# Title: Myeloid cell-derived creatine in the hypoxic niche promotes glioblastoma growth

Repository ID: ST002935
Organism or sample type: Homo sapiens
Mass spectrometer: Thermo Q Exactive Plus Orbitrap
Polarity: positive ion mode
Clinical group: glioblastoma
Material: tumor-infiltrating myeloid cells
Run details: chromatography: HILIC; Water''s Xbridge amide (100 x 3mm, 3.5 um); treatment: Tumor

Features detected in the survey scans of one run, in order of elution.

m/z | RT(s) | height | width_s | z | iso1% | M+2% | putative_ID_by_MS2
83.0603 | 669 | 9.0e6 | 10 | 1 | 5 | - |
90.0550 | 669 | 2.3e6 | 16 | - | - | - |
308.0910 | 675 | 8.3e5 | 180 | - | - | - |
64.0159 | 677 | 2.8e7 | 30 | - | - | - |
62.9820 | 677 | 1.0e6 | 14 | - | - | - |
116.0706 | 679 | 2.3e6 | 46 | - | - | - | C5H10NO2+
114.0662 | 679 | 2.0e6 | 12 | - | - | - |
118.0862 | 679 | 1.2e6 | 18 | - | - | - | C5H12NO2+
90.0913 | 679 | 5.4e5 | 95 | - | - | - |
83.0603 | 685 | 8.2e6 | 22 | - | - | - |
370.0520 | 685 | 4.9e5 | 14 | 1 | 11 | - |
348.0701 | 687 | 2.2e6 | 12 | 1 | 10 | 2 |
81.0447 | 689 | 2.6e6 | 34 | - | - | - |
355.0112 | 691 | 2.3e6 | 38 | 1 | 11 | 57 |
114.0662 | 691 | 1.8e6 | 20 | - | - | - | C4H8N3O+
376.9931 | 691 | 6.8e5 | 50 | 1 | 13 | - |
74.0600 | 691 | 5.4e5 | 56 | - | - | - |
359.0068 | 697 | 8.1e5 | 40 | 1 | 12 | - |
206.0774 | 699 | 1.2e6 | 58 | 1 | 5 | - |
118.0862 | 699 | 1.1e6 | 18 | - | - | - |
74.0600 | 699 | 5.1e5 | 14 | - | - | - |
188.1757 | 701 | 5.3e6 | 60 | - | - | - |
165.0509 | 701 | 2.7e6 | 54 | 1 | 4 | 13 |
245.2336 | 701 | 1.9e6 | 60 | 1 | 13 | - |
136.0618 | 701 | 9.5e5 | 44 | - | - | - | C5H6N5+
225.0720 | 701 | 8.7e5 | 58 | 1 | 10 | 14 |
434.3124 | 703 | 7.4e5 | 50 | 1 | 25 | - |
123.0552 | 707 | 9.8e5 | 54 | - | - | - | C6H7N2O+
95.0603 | 707 | 6.4e5 | 44 | - | - | - |
83.0603 | 709 | 8.0e6 | 38 | - | - | - |
114.0662 | 709 | 1.8e6 | 12 | - | - | - |
346.0201 | 709 | 1.7e6 | 10 | 1 | 11 | 2 |
90.0550 | 713 | 1.9e6 | 12 | - | - | - |
181.0284 | 719 | 1.7e6 | 20 | 1 | 6 | - |
349.0542 | 719 | 1.4e6 | 10 | 1 | 10 | - |
353.0266 | 719 | 1.0e6 | 10 | 1 | 11 | - |
222.0550 | 719 | 7.3e5 | 20 | 1 | 8 | - |
337.0491 | 719 | 5.3e5 | 10 | 1 | 19 | 11 |
331.0447 | 721 | 8.7e6 | 22 | 1 | 11 | - |
315.0797 | 721 | 7.4e6 | 8 | 1 | 9 | - |
